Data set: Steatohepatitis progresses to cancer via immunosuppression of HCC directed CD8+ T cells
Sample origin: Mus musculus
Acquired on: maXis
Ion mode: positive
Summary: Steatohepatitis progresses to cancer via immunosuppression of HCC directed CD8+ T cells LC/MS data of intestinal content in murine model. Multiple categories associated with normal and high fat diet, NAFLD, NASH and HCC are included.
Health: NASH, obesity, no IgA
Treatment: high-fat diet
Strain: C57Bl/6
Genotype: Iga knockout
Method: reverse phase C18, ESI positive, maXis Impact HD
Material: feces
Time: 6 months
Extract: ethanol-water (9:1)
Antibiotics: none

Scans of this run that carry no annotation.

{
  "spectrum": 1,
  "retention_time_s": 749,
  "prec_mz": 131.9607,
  "m_z": [86.0928, 98.0027, 121.0301, 121.9641, 122.9711, 123.9701, 131.9604],
  "intensity": [11, 3, 3, 100, 3, 3, 16]
}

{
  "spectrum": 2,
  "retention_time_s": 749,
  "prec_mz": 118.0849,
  "m_z": [76.9319, 80.9387, 118.0846],
  "intensity": [11, 4, 100]
}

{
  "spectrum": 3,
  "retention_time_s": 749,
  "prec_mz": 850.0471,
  "m_z": [175.9942, 184.0763, 213.9865, 243.1924, 267.2628, 279.2369, 286.9631, 291.9336, 317.2015, 343.1396, 346.1051, 389.9887, 432.9505, 452.9654, 523.9677, 527.1298, 563.9643, 649.5627, 693.9913, 807.9948, 808.9992, 809.2065, 815.5476, 830.6379, 846.5352, 846.5888, 847.9106, 850.0465],
  "intensity": [11, 33, 12, 13, 13, 11, 11, 13, 14, 17, 14, 12, 14, 12, 11, 19, 12, 11, 12, 100, 31, 13, 24, 16, 18, 11, 13, 36]
}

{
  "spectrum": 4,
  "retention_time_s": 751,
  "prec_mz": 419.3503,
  "m_z": [85.0961, 125.0600, 140.0690, 141.0558, 145.0600, 150.8582, 153.0559, 154.0596, 155.0487, 168.9981, 178.0694, 196.0949, 219.0546, 223.1302, 233.0847, 242.0290, 294.9269, 337.1424, 355.8069, 417.2371, 417.3032, 419.3499],
  "intensity": [6, 10, 3, 5, 4, 9, 95, 6, 4, 4, 4, 6, 4, 4, 4, 5, 5, 3, 5, 6, 2, 100]
}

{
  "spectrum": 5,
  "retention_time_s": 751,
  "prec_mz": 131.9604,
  "m_z": [86.0948, 107.0125, 121.9440, 121.9655, 122.9714, 123.9649, 131.9624],
  "intensity": [17, 3, 4, 100, 2, 5, 14]
}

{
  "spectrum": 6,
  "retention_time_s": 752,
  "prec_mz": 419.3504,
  "m_z": [125.0592, 136.1209, 141.0546, 145.0971, 146.9848, 153.0525, 160.0741, 228.9172, 337.1531, 361.0452, 377.2041, 378.3721, 417.3872, 419.3527],
  "intensity": [9, 6, 5, 5, 7, 100, 5, 5, 7, 6, 8, 7, 4, 81]
}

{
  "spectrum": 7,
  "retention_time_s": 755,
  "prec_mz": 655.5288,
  "m_z": [109.0938, 117.0594, 122.1018, 137.1268, 161.0897, 181.1665, 221.1524, 251.0477, 275.1599, 280.2361, 334.1429, 335.2645, 338.1796, 339.1579, 355.1960, 357.2773, 429.3806, 481.2510, 513.4665, 603.0551, 615.3936, 617.3879, 635.6253, 652.4277, 652.4786, 652.5270, 653.5044, 655.5274],
  "intensity": [3, 3, 4, 3, 3, 2, 3, 2, 5, 3, 3, 2, 3, 2, 4, 3, 4, 3, 3, 2, 4, 6, 3, 4, 6, 5, 13, 100]
}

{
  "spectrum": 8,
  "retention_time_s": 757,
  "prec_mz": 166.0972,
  "m_z": [107.0561, 120.0756, 123.0990, 124.0877, 125.0870, 127.0492, 148.0810, 150.0682, 166.0987],
  "intensity": [22, 6, 18, 72, 7, 13, 24, 11, 100]
}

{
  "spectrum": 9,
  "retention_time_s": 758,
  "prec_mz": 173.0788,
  "m_z": [130.0575, 133.9256, 151.9402, 173.0771],
  "intensity": [5, 3, 4, 100]
}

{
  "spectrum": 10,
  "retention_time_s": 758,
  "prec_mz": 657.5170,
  "m_z": [132.0818, 159.1175, 169.0984, 176.1415, 201.1644, 206.0259, 217.0351, 219.2163, 233.0574, 236.1434, 245.0517, 247.1045, 284.2619, 294.1901, 370.3456, 387.3030, 586.8606, 623.5103, 625.4213, 627.4954, 641.3457, 641.4230, 653.9500, 654.4539, 654.5027, 654.5656, 655.4299, 655.5283],
  "intensity": [3, 5, 3, 3, 3, 3, 3, 3, 3, 3, 4, 3, 4, 3, 3, 3, 3, 4, 4, 3, 3, 4, 4, 5, 5, 7, 4, 100]
}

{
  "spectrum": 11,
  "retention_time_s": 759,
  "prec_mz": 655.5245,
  "m_z": [147.1167, 149.1283, 177.1206, 181.0485, 261.2195, 284.8165, 289.1877, 301.1973, 309.2716, 330.2447, 337.1561, 339.1661, 355.2601, 373.2724, 485.4430, 571.4847, 612.0089, 616.3914, 617.5338, 635.4978, 637.5181, 638.4546, 638.6401, 652.4908, 653.4429, 653.5117, 653.6304, 655.5248],
  "intensity": [3, 4, 3, 3, 3, 3, 3, 3, 3, 3, 3, 3, 3, 3, 3, 4, 3, 4, 4, 3, 3, 4, 3, 8, 3, 34, 3, 100]
}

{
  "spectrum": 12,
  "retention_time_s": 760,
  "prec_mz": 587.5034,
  "m_z": [94.0734, 119.0839, 123.0799, 133.0958, 164.1183, 219.2213, 233.2293, 265.2059, 269.2273, 279.2254, 303.2310, 307.2663, 319.2606, 321.2757, 367.2843, 417.3659, 430.3313, 466.4806, 499.4492, 549.5148, 568.5246, 569.4991, 570.4820, 584.4322, 584.4841, 584.5605, 585.4860, 587.5046],
  "intensity": [4, 4, 6, 5, 3, 5, 5, 3, 4, 5, 5, 4, 3, 3, 4, 5, 4, 3, 3, 4, 5, 15, 5, 8, 13, 6, 39, 100]
}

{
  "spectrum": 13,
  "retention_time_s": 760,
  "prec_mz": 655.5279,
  "m_z": [115.0342, 137.1275, 147.1196, 175.1510, 176.9851, 189.1606, 220.1446, 223.1279, 249.1897, 276.1959, 277.2231, 280.2279, 301.1639, 309.2813, 337.2482, 457.3701, 473.3012, 482.4366, 571.5148, 589.4619, 616.3985, 635.4960, 635.5438, 651.9591, 652.5068, 653.5081, 653.9156, 655.5278],
  "intensity": [3, 3, 3, 5, 3, 4, 3, 6, 3, 3, 3, 3, 3, 3, 3, 3, 3, 3, 3, 3, 4, 3, 4, 3, 20, 41, 3, 100]
}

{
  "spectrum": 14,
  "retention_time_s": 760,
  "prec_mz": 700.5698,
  "m_z": [101.0689, 175.1318, 184.0718, 203.1840, 233.1754, 252.2689, 264.2693, 265.2727, 273.1817, 282.2797, 283.2826, 351.2225, 409.2678, 438.2951, 447.2903, 520.5038, 521.5089, 525.3394, 525.8496, 583.3776, 639.5370, 682.5623, 683.5679, 697.3798, 697.5265, 698.4758, 698.9606, 700.5706],
  "intensity": [12, 7, 37, 6, 10, 6, 100, 29, 9, 7, 6, 7, 6, 11, 15, 18, 6, 7, 8, 6, 6, 29, 14, 6, 12, 7, 11, 8]
}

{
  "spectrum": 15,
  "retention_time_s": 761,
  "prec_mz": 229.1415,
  "m_z": [82.0379, 119.9750, 145.9526, 154.0520, 157.9842, 158.0597, 163.9643, 164.9662, 164.9920, 181.1180, 184.8852, 186.9867, 187.0567, 189.1024, 190.0932, 206.0120, 211.1177, 214.0132, 229.1394],
  "intensity": [8, 8, 12, 7, 9, 7, 8, 4, 5, 6, 4, 16, 7, 10, 6, 7, 9, 7, 100]
}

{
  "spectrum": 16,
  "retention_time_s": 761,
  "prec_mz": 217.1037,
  "m_z": [80.9463, 135.9255, 145.0779, 174.9324, 174.9549, 192.9700, 192.9961, 202.9947, 210.9899, 215.2539, 217.1048],
  "intensity": [8, 11, 13, 9, 32, 7, 12, 10, 17, 5, 100]
}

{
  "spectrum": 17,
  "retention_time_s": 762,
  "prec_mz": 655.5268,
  "m_z": [101.0687, 102.1302, 112.0764, 125.0936, 130.9976, 147.1162, 173.1348, 189.0112, 205.9471, 221.1521, 241.0493, 303.2312, 304.2050, 339.1599, 355.2581, 403.3637, 523.2857, 618.5572, 619.7831, 635.5039, 635.5433, 652.4573, 652.5024, 652.5466, 653.3138, 653.4020, 653.5170, 655.5261],
  "intensity": [4, 4, 4, 4, 3, 3, 3, 3, 4, 3, 3, 3, 4, 3, 5, 3, 3, 10, 3, 4, 4, 7, 14, 5, 3, 5, 35, 100]
}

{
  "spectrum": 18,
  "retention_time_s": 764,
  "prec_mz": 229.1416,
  "m_z": [116.1075, 116.9515, 119.9753, 125.0942, 130.0848, 174.0956, 184.8893, 185.9734, 186.9792, 187.9873, 200.9732, 211.1193, 229.1392],
  "intensity": [7, 7, 12, 11, 4, 6, 10, 5, 12, 4, 4, 4, 100]
}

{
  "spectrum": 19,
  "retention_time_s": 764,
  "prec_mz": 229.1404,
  "m_z": [124.0778, 125.0644, 149.0665, 150.9537, 163.9660, 171.0845, 184.8945, 186.9808, 190.1054, 229.1394],
  "intensity": [6, 5, 5, 5, 7, 7, 11, 16, 11, 100]
}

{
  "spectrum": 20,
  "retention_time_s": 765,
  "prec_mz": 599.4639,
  "m_z": [81.0723, 147.1157, 251.1930, 284.2933, 291.2270, 294.3159, 302.2235, 318.2129, 375.1272, 387.3211, 389.3414, 401.3238, 417.3758, 443.3477, 489.3909, 497.3328, 534.4774, 555.4557, 557.4595, 585.4882, 596.4334, 596.5059, 596.6013, 597.3777, 597.4470, 597.5260, 597.5760, 599.4640],
  "intensity": [4, 4, 4, 4, 4, 5, 5, 4, 3, 4, 10, 4, 6, 4, 4, 5, 4, 5, 6, 9, 19, 14, 7, 6, 68, 24, 12, 100]
}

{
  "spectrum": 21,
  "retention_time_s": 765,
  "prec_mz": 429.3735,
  "m_z": [85.0987, 107.0842, 109.1021, 123.1199, 163.1121, 165.0904, 166.0955, 167.0501, 177.0900, 188.1148, 189.1379, 193.1236, 205.1267, 219.1322, 220.1428, 233.1532, 238.2287, 245.1523, 303.2417, 331.2641, 373.3111, 401.3791, 405.0050, 410.7672, 427.2164, 427.2993, 427.3605, 429.3748],
  "intensity": [2, 1, 2, 1, 6, 17, 10, 2, 5, 3, 2, 2, 3, 3, 2, 4, 2, 1, 2, 4, 2, 2, 2, 2, 2, 7, 6, 100]
}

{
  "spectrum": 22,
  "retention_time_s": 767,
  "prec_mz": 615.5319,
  "m_z": [136.1277, 199.0262, 223.1314, 235.1707, 267.2455, 275.1339, 286.1910, 307.2591, 336.2916, 413.3606, 473.3915, 495.7039, 503.4893, 520.5049, 527.4709, 549.3859, 567.4736, 588.8856, 594.5081, 601.4837, 612.4184, 612.5327, 612.5822, 612.6332, 613.3767, 613.4348, 613.5140, 615.5327],
  "intensity": [5, 7, 10, 5, 5, 5, 5, 6, 5, 5, 7, 5, 5, 5, 7, 5, 5, 7, 5, 6, 5, 6, 6, 5, 6, 14, 53, 100]
}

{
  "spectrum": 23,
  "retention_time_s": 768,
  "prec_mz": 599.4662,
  "m_z": [219.1393, 222.0789, 226.1025, 277.2037, 290.1856, 290.2164, 312.3228, 317.2194, 320.2341, 345.2397, 349.3190, 389.3428, 417.3741, 429.3770, 461.4011, 489.4110, 503.4117, 549.4709, 585.4287, 585.4965, 586.5063, 590.2136, 596.4246, 596.5023, 597.4495, 597.5256, 597.8024, 599.4632],
  "intensity": [6, 5, 5, 8, 5, 5, 5, 4, 5, 7, 6, 14, 5, 5, 6, 9, 5, 5, 5, 11, 8, 5, 21, 11, 70, 22, 5, 100]
}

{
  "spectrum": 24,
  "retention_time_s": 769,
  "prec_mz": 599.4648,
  "m_z": [123.1174, 137.1330, 149.1370, 163.1450, 189.1150, 208.9792, 219.1338, 301.2457, 307.2789, 318.2192, 324.2052, 333.2709, 371.3256, 389.3466, 417.3652, 503.4052, 544.4707, 579.5975, 585.4877, 586.4915, 596.4377, 596.5110, 596.6097, 596.6514, 596.9848, 597.4484, 597.5191, 599.4631],
  "intensity": [5, 4, 4, 5, 4, 4, 9, 4, 4, 5, 8, 4, 5, 6, 10, 4, 4, 5, 17, 5, 5, 11, 8, 4, 4, 76, 20, 100]
}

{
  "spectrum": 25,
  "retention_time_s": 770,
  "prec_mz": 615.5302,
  "m_z": [121.0982, 135.1170, 167.1326, 185.0096, 219.1775, 223.1304, 226.0486, 293.2548, 307.2680, 312.2975, 335.1552, 343.3322, 389.3450, 417.3676, 445.4143, 473.3932, 474.4099, 502.4725, 551.4645, 567.4870, 575.2939, 594.5931, 612.4280, 612.5269, 612.5884, 613.4546, 613.5169, 615.5306],
  "intensity": [7, 9, 4, 4, 4, 6, 6, 4, 4, 4, 4, 4, 4, 4, 6, 5, 7, 7, 4, 6, 5, 4, 4, 7, 11, 24, 45, 100]
}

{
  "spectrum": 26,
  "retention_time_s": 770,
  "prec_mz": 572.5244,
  "m_z": [83.0841, 109.1059, 123.1168, 228.8074, 252.2684, 264.2697, 265.2495, 282.2811, 283.2839, 300.1490, 300.2809, 303.2651, 317.2059, 536.4940, 537.5049, 551.5037, 553.8252, 554.5163, 554.8432, 555.5261, 569.3539, 569.4144, 569.4831, 570.4254, 570.4944, 570.7140, 570.8843, 572.5270],
  "intensity": [4, 3, 4, 4, 7, 7, 5, 18, 4, 4, 4, 3, 4, 9, 4, 4, 4, 24, 3, 7, 4, 34, 11, 12, 9, 7, 4, 100]
}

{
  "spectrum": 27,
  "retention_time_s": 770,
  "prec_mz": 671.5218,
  "m_z": [124.0868, 184.0417, 200.0835, 201.0883, 207.1450, 273.1924, 278.2279, 280.2366, 285.2248, 295.2503, 303.1517, 305.1747, 307.1916, 342.1615, 355.1705, 375.3138, 535.4308, 571.4921, 622.3936, 634.4708, 636.4969, 656.5216, 667.4820, 668.4916, 668.6296, 669.4215, 669.5052, 671.5226],
  "intensity": [3, 4, 3, 3, 3, 4, 3, 3, 3, 3, 3, 4, 3, 3, 4, 3, 3, 3, 4, 4, 3, 4, 3, 20, 3, 9, 76, 100]
}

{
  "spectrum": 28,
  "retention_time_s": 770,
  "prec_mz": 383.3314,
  "m_z": [81.0668, 106.0666, 123.0825, 133.0611, 133.1016, 161.0938, 175.1090, 175.1482, 177.1256, 193.1993, 197.1263, 199.1530, 201.9030, 215.1449, 266.1672, 288.1726, 295.0818, 312.2026, 319.2333, 321.1723, 321.1954, 325.2848, 327.3032, 363.7198, 381.1708, 381.2607, 381.3664, 383.3329],
  "intensity": [5, 9, 4, 5, 4, 5, 7, 8, 5, 6, 5, 4, 7, 5, 6, 6, 5, 6, 5, 5, 5, 9, 6, 6, 10, 19, 7, 100]
}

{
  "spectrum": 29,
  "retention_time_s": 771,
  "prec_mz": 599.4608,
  "m_z": [123.1148, 155.1068, 163.1458, 165.1605, 189.1689, 191.1051, 219.1347, 234.2318, 239.2025, 248.1318, 265.2176, 275.2742, 279.2336, 291.1932, 307.2703, 317.2072, 346.2473, 417.3746, 489.3924, 495.2518, 503.4152, 577.1358, 585.4814, 596.4424, 597.3926, 597.4500, 597.5009, 599.4645],
  "intensity": [3, 4, 3, 3, 6, 7, 3, 4, 3, 5, 5, 5, 4, 4, 5, 6, 5, 9, 5, 4, 3, 4, 13, 6, 8, 100, 20, 91]
}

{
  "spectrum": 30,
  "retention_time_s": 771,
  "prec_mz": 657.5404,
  "m_z": [106.0629, 121.0968, 137.0985, 180.0195, 195.0953, 224.1028, 259.1899, 277.8161, 291.2350, 293.1826, 309.2741, 311.2346, 363.3427, 370.1710, 409.4226, 477.1883, 542.4298, 574.4782, 579.5156, 619.3627, 619.4329, 636.4842, 637.5997, 654.4588, 654.5101, 654.5582, 655.5266, 657.5380],
  "intensity": [2, 3, 3, 3, 3, 3, 3, 3, 2, 2, 3, 2, 3, 2, 3, 2, 2, 2, 3, 3, 3, 2, 3, 5, 13, 4, 100, 90]
}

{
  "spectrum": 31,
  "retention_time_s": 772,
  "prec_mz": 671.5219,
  "m_z": [81.0674, 101.0684, 109.1033, 138.0627, 193.1198, 207.0235, 207.1274, 213.0444, 285.0902, 285.2389, 313.0501, 323.2757, 346.2421, 362.2447, 393.1540, 433.3988, 569.4991, 613.5338, 632.4803, 650.4261, 668.0992, 668.4042, 668.5101, 669.2286, 669.3995, 669.5041, 669.6389, 671.5203],
  "intensity": [6, 6, 6, 4, 4, 7, 4, 3, 4, 3, 5, 4, 5, 9, 5, 5, 4, 4, 4, 4, 4, 5, 6, 4, 13, 72, 6, 100]
}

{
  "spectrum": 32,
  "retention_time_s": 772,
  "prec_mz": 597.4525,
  "m_z": [85.0620, 93.0685, 125.0935, 142.9383, 182.1981, 193.0863, 194.9942, 219.1919, 289.1698, 332.3358, 343.2278, 343.2578, 346.2477, 347.2755, 348.2650, 389.3384, 512.2819, 512.3832, 563.8011, 576.5513, 577.4647, 578.5811, 579.5959, 594.5012, 595.3713, 595.4558, 595.5054, 597.4495],
  "intensity": [4, 4, 4, 8, 3, 6, 3, 5, 4, 4, 4, 4, 4, 5, 4, 4, 7, 4, 4, 4, 5, 5, 4, 19, 4, 13, 15, 100]
}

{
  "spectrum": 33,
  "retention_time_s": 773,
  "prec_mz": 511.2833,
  "m_z": [142.9378, 144.9303, 160.9457, 177.1049, 177.1698, 202.0965, 203.1738, 204.1012, 270.2784, 271.2859, 300.2930, 306.1456, 318.2335, 419.3845, 420.3851, 449.8227, 463.9608, 491.4657, 492.5346, 493.4259, 508.3391, 509.2509, 509.3135, 509.4127, 509.4517, 511.2826],
  "intensity": [100, 13, 8, 3, 6, 7, 10, 6, 5, 6, 7, 5, 5, 10, 8, 10, 6, 9, 3, 9, 8, 6, 5, 5, 7, 18]
}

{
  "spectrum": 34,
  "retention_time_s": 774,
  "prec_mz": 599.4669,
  "m_z": [110.1036, 177.1566, 181.1212, 191.1009, 201.1281, 205.1482, 229.1538, 233.1918, 279.2232, 290.1310, 295.3224, 318.2134, 335.3032, 371.3215, 395.3443, 418.3860, 431.3951, 489.4053, 580.5966, 584.4499, 585.4969, 596.4193, 596.4647, 596.5276, 597.4470, 597.5198, 597.6291, 599.4641],
  "intensity": [4, 4, 4, 5, 4, 4, 4, 5, 5, 4, 4, 5, 4, 4, 4, 5, 4, 5, 4, 4, 10, 5, 6, 4, 100, 9, 7, 70]
}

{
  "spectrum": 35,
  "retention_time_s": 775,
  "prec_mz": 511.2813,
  "m_z": [84.0881, 86.0332, 121.1058, 142.9119, 142.9373, 144.9328, 147.1126, 160.9516, 227.1985, 227.8038, 230.1706, 237.1378, 264.1967, 291.8166, 340.3604, 352.3515, 414.2640, 443.1837, 454.8365, 471.2900, 508.2972, 508.3529, 508.4057, 508.5837, 508.7882, 508.8676, 509.3210, 511.2850],
  "intensity": [3, 3, 5, 3, 100, 10, 3, 7, 3, 3, 3, 5, 5, 3, 4, 3, 4, 5, 3, 4, 5, 4, 5, 4, 4, 3, 4, 22]
}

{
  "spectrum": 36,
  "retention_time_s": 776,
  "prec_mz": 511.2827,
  "m_z": [83.0586, 117.0689, 125.1385, 142.9387, 143.1199, 160.9542, 171.1514, 187.1527, 205.0180, 256.2619, 257.2561, 261.0701, 261.2625, 289.1316, 308.1551, 330.7377, 336.8174, 348.1122, 418.2303, 432.3815, 462.2594, 476.2734, 484.2206, 507.1298, 508.3540, 508.5338, 509.3648, 511.2847],
  "intensity": [5, 4, 7, 100, 5, 10, 7, 4, 4, 3, 7, 4, 5, 5, 3, 5, 6, 6, 5, 3, 4, 4, 4, 4, 4, 4, 8, 29]
}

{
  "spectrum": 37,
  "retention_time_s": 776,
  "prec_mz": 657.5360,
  "m_z": [97.0994, 129.0535, 135.0818, 137.1376, 156.9844, 167.0184, 177.1618, 233.1607, 294.2414, 299.2377, 333.2834, 337.1694, 339.1631, 339.2836, 347.2509, 355.2554, 487.4259, 506.5876, 521.5361, 617.4051, 619.5612, 654.5131, 654.9323, 655.2238, 655.2675, 655.3909, 655.5284, 657.5370],
  "intensity": [4, 4, 3, 4, 5, 3, 3, 4, 4, 3, 3, 5, 4, 4, 3, 3, 3, 4, 3, 9, 3, 16, 5, 5, 4, 6, 89, 100]
}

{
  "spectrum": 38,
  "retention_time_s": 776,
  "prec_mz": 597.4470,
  "m_z": [136.1170, 142.9406, 153.1314, 166.0499, 173.1364, 179.1035, 189.1181, 191.1035, 201.1488, 203.1404, 213.0581, 290.1838, 307.2870, 423.2834, 474.3693, 512.7747, 549.4274, 578.3674, 585.4871, 594.3547, 594.4216, 594.4915, 594.5695, 594.9698, 595.3483, 595.4276, 595.5079, 597.4512],
  "intensity": [2, 4, 2, 3, 3, 2, 3, 5, 2, 2, 2, 4, 2, 2, 2, 3, 3, 3, 3, 3, 2, 11, 4, 4, 4, 8, 12, 100]
}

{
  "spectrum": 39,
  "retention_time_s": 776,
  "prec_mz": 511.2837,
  "m_z": [119.0873, 120.0897, 142.9370, 160.9478, 165.0874, 170.0926, 181.0801, 209.0757, 223.1613, 264.2388, 265.2181, 273.2508, 300.2955, 340.2847, 370.3520, 381.2191, 415.1835, 445.4052, 478.3920, 492.4949, 496.4434, 501.2620, 507.5927, 508.3220, 508.5874, 509.1075, 509.2669, 511.2834],
  "intensity": [7, 5, 100, 22, 5, 7, 8, 5, 8, 5, 3, 4, 6, 6, 6, 5, 5, 4, 3, 9, 4, 6, 4, 4, 7, 7, 7, 30]
}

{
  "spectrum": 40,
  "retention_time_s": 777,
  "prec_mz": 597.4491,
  "m_z": [142.9405, 153.1024, 160.9536, 180.1108, 189.1655, 191.1375, 192.1069, 211.1610, 213.0059, 231.1691, 273.1459, 290.2025, 291.1923, 313.2591, 321.1811, 394.4228, 405.3702, 439.3177, 502.4863, 509.2798, 512.2812, 513.2991, 583.5061, 594.5046, 595.3715, 595.4320, 595.5127, 597.4477],
  "intensity": [5, 2, 2, 4, 2, 3, 3, 4, 2, 3, 2, 4, 4, 5, 2, 2, 3, 3, 3, 3, 11, 3, 3, 23, 4, 10, 16, 100]
}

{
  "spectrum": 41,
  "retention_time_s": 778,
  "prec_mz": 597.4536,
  "m_z": [81.0674, 113.0334, 142.9371, 169.1352, 173.1195, 178.1589, 191.1044, 233.0413, 241.1983, 241.8357, 249.1341, 249.2152, 284.2243, 290.1861, 290.2619, 310.3336, 355.0864, 357.2690, 512.2936, 555.4516, 562.4964, 580.5538, 580.9372, 594.4968, 595.4246, 595.5080, 595.6003, 597.4507],
  "intensity": [3, 3, 14, 4, 3, 4, 10, 4, 3, 4, 5, 3, 4, 13, 4, 4, 5, 3, 6, 4, 5, 4, 4, 10, 5, 26, 3, 100]
}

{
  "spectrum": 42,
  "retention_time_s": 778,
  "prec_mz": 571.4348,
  "m_z": [81.0675, 147.1126, 151.1497, 164.9177, 190.1676, 208.1178, 239.1967, 247.1657, 249.1816, 284.3030, 300.2915, 311.0918, 312.3000, 324.0286, 324.2744, 373.3068, 414.7791, 487.2095, 552.5327, 554.5009, 555.5167, 568.4751, 568.5701, 569.3439, 569.4177, 569.4999, 569.5769, 571.4349],
  "intensity": [4, 4, 4, 11, 4, 7, 4, 4, 4, 4, 5, 4, 5, 5, 4, 5, 4, 4, 4, 4, 8, 5, 4, 4, 7, 17, 5, 100]
}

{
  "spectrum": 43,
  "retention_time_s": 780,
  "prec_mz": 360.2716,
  "m_z": [138.0411, 192.9488, 195.0618, 208.8478, 246.1348, 249.1114, 260.1523, 263.2635, 277.9683, 290.1884, 326.2856, 336.8941, 356.9897, 358.1901, 360.2713],
  "intensity": [2, 4, 2, 3, 2, 1, 3, 1, 2, 2, 2, 1, 1, 2, 100]
}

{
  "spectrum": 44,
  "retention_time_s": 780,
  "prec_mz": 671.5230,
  "m_z": [126.0180, 136.9829, 144.0606, 161.1314, 179.1465, 210.1224, 234.1599, 249.1488, 263.1628, 263.2398, 303.1572, 336.1621, 347.2545, 364.2560, 467.3206, 550.2831, 601.4072, 625.5004, 627.4412, 657.5765, 667.5175, 668.5027, 668.7009, 668.9465, 669.3409, 669.4393, 669.5098, 671.5219],
  "intensity": [5, 5, 3, 3, 3, 3, 5, 7, 6, 4, 5, 3, 3, 6, 3, 3, 3, 3, 3, 4, 3, 14, 5, 4, 4, 18, 61, 100]
}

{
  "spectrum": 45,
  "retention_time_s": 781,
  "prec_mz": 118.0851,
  "m_z": [80.9371, 98.9521, 118.0856],
  "intensity": [14, 11, 100]
}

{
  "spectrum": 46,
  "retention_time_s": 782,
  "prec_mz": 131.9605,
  "m_z": [86.0941, 97.0092, 111.0194, 120.0117, 121.8891, 121.9646, 123.9635, 131.9617],
  "intensity": [12, 4, 3, 3, 2, 100, 4, 19]
}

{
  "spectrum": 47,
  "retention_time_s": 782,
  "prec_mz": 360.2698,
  "m_z": [125.0191, 149.0172, 152.9961, 176.0493, 184.8671, 187.0090, 190.0690, 200.0914, 201.1706, 290.8303, 309.7174, 326.2086, 350.9065, 358.2729, 360.2743],
  "intensity": [4, 4, 4, 3, 2, 2, 4, 4, 4, 4, 4, 6, 3, 6, 100]
}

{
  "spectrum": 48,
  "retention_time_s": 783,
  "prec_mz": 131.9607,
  "m_z": [76.9422, 86.0946, 121.0884, 121.9640, 122.9693, 123.9623, 131.9614],
  "intensity": [4, 10, 5, 100, 4, 10, 13]
}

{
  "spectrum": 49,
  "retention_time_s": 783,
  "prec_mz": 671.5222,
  "m_z": [101.0686, 123.1176, 137.1339, 162.1134, 201.1553, 219.1363, 225.1654, 230.1624, 243.1175, 298.7636, 304.9224, 317.2899, 349.2403, 449.4182, 452.4528, 549.7103, 559.4586, 576.2870, 587.5126, 626.8871, 635.5056, 652.4619, 668.4149, 668.4947, 668.5494, 668.5963, 669.4972, 671.5173],
  "intensity": [8, 5, 5, 5, 5, 4, 5, 4, 5, 6, 5, 5, 5, 4, 5, 6, 5, 5, 6, 7, 6, 5, 11, 26, 6, 6, 71, 100]
}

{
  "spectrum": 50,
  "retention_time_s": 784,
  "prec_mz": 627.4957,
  "m_z": [110.0299, 145.0992, 159.1171, 175.1183, 180.1282, 197.1344, 222.8772, 223.0624, 231.1904, 250.1648, 286.0680, 342.0211, 344.2350, 346.2508, 371.1024, 583.7055, 586.0032, 589.5142, 607.4785, 609.4852, 611.5033, 612.5102, 624.4644, 625.2445, 625.4154, 625.4807, 625.5527, 627.4974],
  "intensity": [2, 2, 3, 2, 3, 2, 3, 4, 3, 3, 2, 3, 5, 2, 4, 2, 3, 3, 2, 7, 6, 2, 3, 2, 12, 88, 5, 100]
}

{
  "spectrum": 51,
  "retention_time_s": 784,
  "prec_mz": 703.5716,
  "m_z": [97.0647, 101.0753, 102.0755, 124.9961, 125.1288, 155.0190, 163.1398, 184.0722, 185.0761, 186.1256, 215.1435, 225.0608, 231.1671, 233.0629, 313.2686, 339.2925, 340.2895, 364.2499, 428.3669, 561.5157, 633.4898, 636.5046, 700.4139, 700.5330, 701.3568, 701.4434, 701.5428, 703.5615],
  "intensity": [6, 4, 3, 6, 3, 4, 3, 100, 4, 3, 3, 3, 3, 3, 3, 6, 3, 3, 3, 4, 3, 3, 4, 7, 3, 13, 18, 38]
}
